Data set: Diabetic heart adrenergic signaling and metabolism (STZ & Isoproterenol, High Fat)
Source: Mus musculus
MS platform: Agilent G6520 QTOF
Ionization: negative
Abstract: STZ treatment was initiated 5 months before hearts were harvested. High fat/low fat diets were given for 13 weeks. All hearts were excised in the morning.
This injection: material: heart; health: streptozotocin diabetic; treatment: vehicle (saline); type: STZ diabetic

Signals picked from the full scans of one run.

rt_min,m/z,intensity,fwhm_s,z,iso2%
13.30,603.938,8.5e2,44,-,-
13.30,249.009,8.4e2,8,-,-
13.30,407.263,8.3e2,49,-,-
13.31,374.759,1.2e3,34,-,-
13.33,116.028,1.3e3,9,-,-
13.35,433.273,9.2e2,12,-,-
13.36,370.737,8.6e2,27,-,-
13.38,503.258,9.6e2,21,-,-
13.38,515.261,9.2e2,53,-,-
13.39,196.910,1.1e3,35,-,-
13.39,360.786,8.4e2,18,-,-
13.41,247.031,1.0e3,18,-,-
13.44,487.263,1.3e3,71,-,-
13.44,448.097,9.6e2,8,-,-
13.48,487.259,1.5e3,14,-,-
13.49,304.763,9.9e2,22,-,-
13.53,489.252,8.9e2,10,-,-
13.53,334.807,8.7e2,29,-,-
13.54,247.028,9.6e2,10,-,-
13.56,432.714,9.1e2,27,-,-
13.58,442.118,9.9e2,21,-,-
13.59,489.259,1.0e3,35,-,-
13.61,193.028,8.4e2,12,-,-
13.68,283.251,2.0e3,132,1,-
13.68,896.566,8.9e2,29,-,-
13.71,959.942,1.3e3,124,-,-
13.71,470.236,9.1e2,20,-,-
13.73,310.780,1.9e3,14,-,-
13.73,503.253,9.9e2,11,-,-
13.76,292.817,1.6e3,7,-,-
13.76,196.914,1.0e3,11,-,-
13.76,249.012,8.3e2,13,-,-
13.78,333.045,1.4e3,12,-,-
13.78,204.964,1.1e3,9,-,-
13.79,214.862,8.5e2,12,-,-
13.81,188.894,1.0e3,6,-,-
13.83,145.051,1.1e3,40,-,-
13.88,283.899,1.1e3,8,-,-
13.89,291.911,2.9e3,9,-,-
13.89,307.886,2.7e3,9,-,-
